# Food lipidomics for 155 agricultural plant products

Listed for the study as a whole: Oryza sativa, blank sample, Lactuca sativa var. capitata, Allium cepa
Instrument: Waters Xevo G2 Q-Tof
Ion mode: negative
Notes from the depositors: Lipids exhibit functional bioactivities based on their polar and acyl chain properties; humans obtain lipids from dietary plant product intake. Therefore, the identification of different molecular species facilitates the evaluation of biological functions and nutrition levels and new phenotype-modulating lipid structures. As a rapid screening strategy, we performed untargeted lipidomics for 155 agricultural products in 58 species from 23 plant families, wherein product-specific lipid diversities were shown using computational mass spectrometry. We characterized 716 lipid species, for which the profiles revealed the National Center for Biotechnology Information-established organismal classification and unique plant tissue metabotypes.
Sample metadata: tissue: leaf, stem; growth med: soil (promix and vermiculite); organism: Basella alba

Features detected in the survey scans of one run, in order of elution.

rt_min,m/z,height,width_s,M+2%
9.18,221.845,2.2e2,2,-
9.18,870.625,2.6e2,3,-
9.19,146.967,3.3e2,3,-
9.19,101.929,2.1e2,2,-
9.20,693.450,7.7e2,16,-
9.20,320.717,2.4e2,1,-
9.21,672.474,4.7e2,4,-
9.21,322.718,3.4e2,3,-
9.21,670.454,5.1e2,4,-
9.21,142.882,2.9e2,9,-
9.21,136.052,2.4e2,3,-
9.22,754.443,2.8e2,2,-
9.22,127.051,2.2e2,1,-
9.22,696.467,3.4e2,3,-
9.22,106.042,3.0e2,4,-
9.22,938.553,2.2e2,4,-
9.23,756.459,2.1e2,1,-
9.23,694.463,3.2e2,3,-
9.23,124.055,2.2e2,3,-
9.23,737.434,2.1e2,1,-
9.24,134.038,5.0e2,2,-
9.24,697.488,4.3e2,2,-
9.24,255.824,2.5e2,2,-
9.25,221.844,4.0e2,2,-
9.25,732.456,3.5e2,2,-
9.26,691.430,4.1e2,6,-
9.26,255.826,3.5e2,6,-
9.26,698.488,2.8e2,2,-
9.26,691.440,3.4e2,3,-
9.27,146.967,3.9e2,4,-
9.27,976.812,2.2e2,3,-
9.28,136.050,2.8e2,2,-
9.28,124.054,2.8e2,2,-
9.29,199.806,5.8e2,5,-
9.29,670.449,5.3e2,2,-
9.29,673.487,2.3e2,1,-
9.30,974.818,6.7e2,4,-
9.30,320.722,2.9e2,3,-
9.30,696.470,2.5e2,2,-
9.30,672.462,3.9e2,3,-
9.30,146.966,2.8e2,1,-
9.31,142.885,2.6e2,4,-
9.32,938.550,2.5e2,1,-
9.32,139.004,3.2e2,2,-
9.32,144.886,2.1e2,3,-
9.33,975.820,4.5e2,7,-
9.33,952.519,3.4e2,2,-
9.34,221.846,2.2e2,3,-
9.34,195.811,6.4e2,6,-
9.34,699.495,2.6e2,4,-
9.34,1039.850,3.4e2,5,-
9.34,673.476,2.5e2,2,-
9.34,121.043,2.3e2,1,-
9.35,691.441,2.9e2,3,-
9.36,134.039,4.4e2,2,-
9.36,101.935,2.5e2,3,-
9.36,255.821,3.1e2,2,-
9.36,138.021,2.5e2,2,-
9.37,485.281,2.3e2,2,-
9.37,199.805,3.2e2,2,-
9.38,951.517,3.2e2,3,-
9.38,756.448,3.0e2,3,-
9.38,320.714,2.9e2,3,-
9.38,692.435,3.3e2,3,-
9.39,938.549,2.6e2,2,-
9.39,732.436,5.9e2,2,-
9.40,146.968,3.3e2,4,-
9.40,727.418,2.7e2,3,-
9.40,694.450,3.1e2,2,-
9.40,695.467,6.9e2,9,-
9.40,672.472,6.0e2,2,-
9.41,670.459,4.0e2,7,-
9.41,144.877,3.6e2,4,-
9.41,299.198,6.0e2,3,-
9.41,219.847,4.7e2,5,-
9.41,320.718,3.3e2,2,-
9.42,136.055,3.0e2,3,-
9.42,150.067,2.2e2,1,-
9.43,130.046,3.1e2,1,-
9.43,121.039,2.9e2,4,-
9.43,673.486,2.4e2,3,-
9.44,159.972,5.5e2,2,-
9.44,199.807,4.0e2,3,-
9.44,700.500,2.5e2,2,-
9.44,732.454,2.3e2,1,-
9.45,324.721,2.5e2,4,-
9.45,148.055,2.2e2,4,-
9.45,754.437,3.7e2,4,-
9.45,732.442,2.5e2,2,-
9.45,261.891,2.4e2,2,-
9.45,937.526,4.4e2,1,-
9.45,699.494,2.2e2,2,-
9.46,144.881,3.2e2,3,-
9.47,695.476,6.0e2,3,-
9.47,299.201,5.4e2,4,-
9.47,733.457,2.9e2,3,-
9.47,146.970,2.3e2,2,-
9.47,125.035,2.1e2,4,-
9.48,159.975,2.8e2,1,-
9.48,106.040,2.1e2,8,-
9.49,693.448,5.5e2,3,-
9.49,146.967,4.3e2,2,-
9.49,322.718,3.9e2,2,-
9.51,691.442,3.0e2,3,-
9.51,756.445,2.8e2,6,-
9.51,134.038,2.7e2,2,-
9.52,221.843,4.5e2,3,-
9.52,219.844,3.4e2,4,-
9.52,754.429,3.4e2,2,-
9.52,123.058,2.8e2,3,-
9.52,255.824,2.8e2,3,-
9.52,320.717,2.3e2,2,-
9.53,139.007,2.3e2,3,-
9.53,144.880,5.1e2,2,-
9.53,139.052,2.6e2,3,-
9.53,148.051,2.2e2,4,-
9.53,136.051,3.3e2,2,-
9.53,696.457,2.4e2,2,-
9.53,134.033,2.2e2,2,-
9.54,695.471,5.1e2,3,-
9.55,144.884,3.5e2,1,-
9.56,199.807,4.2e2,2,-
9.56,142.884,3.6e2,3,-
9.57,938.536,3.2e2,2,-
9.57,121.041,3.0e2,2,-
9.57,322.717,4.3e2,2,-
9.58,318.724,2.6e2,3,-
9.58,732.439,3.8e2,2,-
9.58,694.454,3.0e2,5,-
9.58,148.055,2.3e2,2,-
9.58,122.041,2.2e2,2,-
9.58,672.471,5.2e2,8,-
9.58,181.934,2.6e2,3,-
9.58,123.058,2.2e2,2,-
9.59,320.716,3.6e2,4,-
9.59,937.540,3.5e2,2,-
9.59,187.945,2.5e2,2,-
9.59,157.928,2.2e2,2,-
9.60,110.037,3.1e2,2,-
9.60,734.451,2.1e2,4,-
9.60,195.811,4.7e2,4,-
9.60,754.438,3.9e2,1,-
9.60,101.934,2.2e2,5,-
9.61,124.049,3.3e2,2,-
9.61,693.459,6.9e2,3,-
9.61,322.712,3.3e2,2,-
9.62,159.974,2.2e2,2,-
9.62,697.479,5.2e2,3,-
9.62,160.839,3.8e2,2,-
9.64,494.104,2.4e2,2,-
9.64,938.542,3.9e2,3,-
9.64,187.943,2.2e2,4,-
9.64,673.487,2.7e2,2,-
9.64,162.892,2.2e2,2,-
9.64,755.441,2.2e2,2,-
9.65,144.879,4.8e2,5,-
9.65,754.455,2.4e2,2,-
9.65,221.847,2.4e2,3,-
9.65,134.038,4.3e2,2,-
9.66,199.804,3.8e2,4,-
9.66,136.051,3.2e2,2,-
9.66,125.036,2.5e2,1,-
9.66,695.469,7.4e2,3,-
9.66,322.716,3.3e2,2,-
9.67,324.714,5.9e2,1,-
9.67,142.886,3.3e2,1,-
9.67,692.440,2.6e2,3,-
9.68,729.404,2.1e2,2,-
9.68,693.455,6.9e2,4,-
9.69,670.464,5.6e2,4,-
9.69,756.460,3.2e2,3,-
9.69,673.477,2.8e2,2,-
9.70,691.436,4.3e2,2,-
9.71,121.042,6.8e2,1,-
9.71,146.965,5.4e2,3,-
9.71,672.476,3.8e2,2,-
9.71,150.071,2.7e2,1,-
9.72,219.848,4.7e2,1,-
9.72,756.443,4.0e2,4,-
9.72,952.503,2.4e2,2,-
9.73,136.052,2.6e2,2,-
9.73,106.042,3.9e2,2,-
9.73,199.808,2.8e2,1,-
9.73,124.055,2.4e2,3,-
9.74,938.556,2.5e2,2,-
9.74,732.433,2.4e2,3,-
9.74,691.446,3.5e2,4,-
9.75,1004.859,3.7e2,7,-
9.75,870.614,2.9e2,3,-
9.75,299.201,5.7e2,3,-
9.75,695.465,5.7e2,7,-
9.75,758.461,2.5e2,3,-
9.76,221.844,2.9e2,2,-
9.76,124.051,2.7e2,2,-
9.76,693.444,5.6e2,3,-
9.76,127.050,3.9e2,1,-
9.76,123.057,2.4e2,2,-
9.77,732.445,4.7e2,2,-
9.77,938.544,2.5e2,3,-
9.77,134.034,2.2e2,1,-
9.78,199.804,4.1e2,3,-
9.78,146.967,3.2e2,6,-
9.79,134.037,2.8e2,2,-
9.79,320.716,2.8e2,2,-
9.80,951.536,2.2e2,4,-
9.80,937.542,3.0e2,3,-
9.81,695.470,5.5e2,4,-
9.81,691.439,3.6e2,2,-
9.81,694.449,2.9e2,4,-
9.81,124.050,2.1e2,2,-
9.82,322.717,2.7e2,2,-
9.82,1004.845,5.9e2,2,-
9.82,121.041,2.8e2,4,-
9.83,221.846,3.6e2,2,-
9.83,693.455,5.6e2,3,-
9.83,694.464,4.7e2,3,-
9.83,300.209,4.2e2,2,-
9.83,146.963,2.2e2,2,-
9.83,319.230,2.2e2,2,-
9.84,756.451,2.6e2,2,-
9.85,696.463,3.3e2,2,-
9.85,124.052,2.7e2,1,-
9.85,734.463,2.2e2,2,-
9.85,219.841,2.9e2,2,-
9.86,938.537,3.9e2,3,-
9.86,255.825,3.2e2,2,-
9.86,758.463,2.8e2,5,-
9.86,673.476,2.8e2,3,-
9.86,187.942,2.4e2,1,-
9.87,142.884,3.2e2,5,-
9.87,299.199,6.6e2,4,-
9.87,1003.834,4.6e2,2,-
9.87,699.491,2.8e2,4,-
9.88,144.881,4.4e2,5,-
9.88,101.934,2.6e2,6,-
9.88,951.515,2.4e2,2,-
9.88,693.455,6.5e2,4,-
9.88,146.966,4.9e2,1,-
9.88,672.469,3.0e2,4,-
9.88,734.473,2.3e2,3,-
9.89,195.812,6.1e2,4,-
9.89,322.718,3.2e2,4,-
9.89,320.713,2.8e2,2,-
9.90,695.461,6.8e2,4,-
9.90,1004.853,2.2e2,2,-
9.90,485.281,2.2e2,1,-
9.91,106.041,3.9e2,2,-
9.91,698.488,2.1e2,3,-
9.91,757.445,2.5e2,2,-
9.92,670.453,5.8e2,4,-
9.92,732.452,5.1e2,2,-
9.92,695.469,6.9e2,3,-
9.93,197.807,5.4e2,4,-
9.93,137.006,2.1e2,2,-
9.93,672.485,3.6e2,2,-
9.93,204.947,3.3e2,1,-
9.93,673.475,2.9e2,2,-
9.93,243.899,2.1e2,5,-
9.94,756.450,2.8e2,3,-
9.94,693.438,4.5e2,3,-
9.94,144.884,3.6e2,6,-
9.94,159.976,3.0e2,1,-
9.94,144.879,4.2e2,2,-
9.94,754.442,2.5e2,2,-
9.94,692.436,2.3e2,2,-
9.95,320.716,4.3e2,4,-
9.95,697.477,5.1e2,3,-
9.96,699.496,2.5e2,2,-
9.96,243.901,2.7e2,2,-
9.96,937.529,4.6e2,4,-
9.96,755.427,4.0e2,2,-
9.97,938.549,4.1e2,2,-
9.97,142.881,2.7e2,2,-
9.97,732.441,2.4e2,3,-
9.98,695.464,6.7e2,7,-
9.98,672.474,4.5e2,4,-
9.98,199.806,4.1e2,3,-
9.99,197.810,5.3e2,3,-
9.99,691.437,3.6e2,3,-
9.99,148.051,3.5e2,3,-
9.99,138.020,2.6e2,2,-
9.99,139.010,2.4e2,3,-
9.99,939.533,2.2e2,2,-
10.01,938.530,2.7e2,2,-
10.01,142.881,5.0e2,3,-
10.02,187.946,2.4e2,2,-
10.02,197.807,6.6e2,7,-
10.02,144.880,2.9e2,4,-
10.02,780.448,2.8e2,3,-
10.03,695.475,5.2e2,4,-
10.03,951.513,5.2e2,1,-
10.03,106.040,3.9e2,1,-
10.03,672.463,3.6e2,2,-
10.03,485.285,2.5e2,2,-
10.04,127.052,2.5e2,5,-
10.04,320.718,4.2e2,2,-
10.04,756.445,4.0e2,2,-
10.04,257.823,2.2e2,4,-
10.04,671.466,6.5e2,2,-
10.05,159.981,3.4e2,4,-
10.05,694.444,2.8e2,3,-
10.05,697.485,3.4e2,2,-
10.06,939.538,4.4e2,2,-
10.06,732.452,3.4e2,5,-
10.07,696.470,3.8e2,5,-
10.07,318.717,3.2e2,2,-
10.07,187.940,2.9e2,2,-
10.08,134.890,4.3e2,2,-
10.08,673.484,2.1e2,2,-
10.08,324.718,3.2e2,2,-
10.08,322.716,2.7e2,3,-
10.09,146.965,3.8e2,4,-
10.09,199.803,3.4e2,3,-
10.09,162.894,3.1e2,1,-
10.10,180.842,7.5e2,1,-
10.10,123.056,2.8e2,3,-
10.10,697.477,3.8e2,5,-
10.10,320.715,3.1e2,3,-
10.10,757.460,2.3e2,2,-
10.11,756.435,2.8e2,3,-
10.11,142.885,2.2e2,2,-
10.11,243.953,3.0e2,2,-
10.11,937.522,3.0e2,2,-
10.12,691.435,3.8e2,2,-
10.12,756.447,3.4e2,3,-
10.12,199.806,2.8e2,8,-
10.12,485.282,2.8e2,2,-
10.13,109.043,6.5e2,2,-
10.13,673.466,2.8e2,2,-
10.14,144.884,3.1e2,3,-
10.14,732.440,3.0e2,1,-
10.14,699.491,2.2e2,4,-
10.15,162.894,2.9e2,2,-
10.15,255.823,2.7e2,1,-
10.16,127.048,2.2e2,3,-
10.16,142.884,2.7e2,3,-
10.16,110.036,2.2e2,2,-
10.16,146.966,4.0e2,2,-
10.16,938.539,3.2e2,2,-
10.16,697.489,3.0e2,3,-
10.17,732.440,3.4e2,2,-
10.18,693.450,6.2e2,6,-
10.19,134.036,2.4e2,8,-
10.19,221.842,3.3e2,2,-
10.19,136.049,2.8e2,2,-
10.20,110.044,2.3e2,3,-
10.20,106.041,3.7e2,2,-
10.21,673.477,2.3e2,2,-
10.21,243.953,2.2e2,1,-
10.21,221.845,2.9e2,3,-
10.22,144.879,4.8e2,3,-
10.22,146.969,3.4e2,1,-
10.22,699.497,2.9e2,1,-
10.22,322.721,2.6e2,3,-
10.22,187.946,3.4e2,2,-
10.22,672.464,3.0e2,3,-
10.23,197.809,6.3e2,3,-
10.23,691.427,4.2e2,2,-
10.23,951.497,3.0e2,1,-
10.23,219.845,3.8e2,7,-
10.24,195.810,4.5e2,2,-
10.24,124.053,2.1e2,2,-
10.24,937.542,5.4e2,3,-
10.24,130.043,2.1e2,2,-
10.25,195.815,6.5e2,2,-
10.25,754.419,2.2e2,5,-
10.25,938.530,2.9e2,2,-
10.25,221.842,2.8e2,2,-
10.25,756.456,2.6e2,3,-
10.26,127.050,3.5e2,2,-
10.27,124.050,3.9e2,2,-
10.27,691.428,4.9e2,3,-
10.27,694.450,4.0e2,3,-
10.27,148.050,2.7e2,3,-
10.28,754.433,4.2e2,3,-
10.28,195.812,4.1e2,4,-
10.28,320.721,2.4e2,2,-
10.29,670.458,4.5e2,3,-
10.29,672.454,3.3e2,2,-
10.30,199.803,3.4e2,3,-
10.30,699.502,2.7e2,1,-
10.30,322.717,3.7e2,2,-
10.30,137.009,2.5e2,3,-
10.31,693.451,5.4e2,8,-
10.31,146.965,3.6e2,4,-
10.31,299.203,6.5e2,7,-
10.32,159.977,2.5e2,2,-
10.32,324.713,3.3e2,2,-
10.32,219.847,2.9e2,2,-
10.32,164.837,2.1e2,1,-
10.33,695.465,5.9e2,2,-
10.33,672.468,3.1e2,3,-
10.34,670.448,7.0e2,1,-
10.34,123.054,2.5e2,1,-
10.34,148.045,2.5e2,2,-
10.35,691.425,4.9e2,4,-
10.35,121.042,2.1e2,6,-
10.36,697.482,4.9e2,3,-
10.36,124.052,3.4e2,1,-
10.36,320.714,4.6e2,4,-
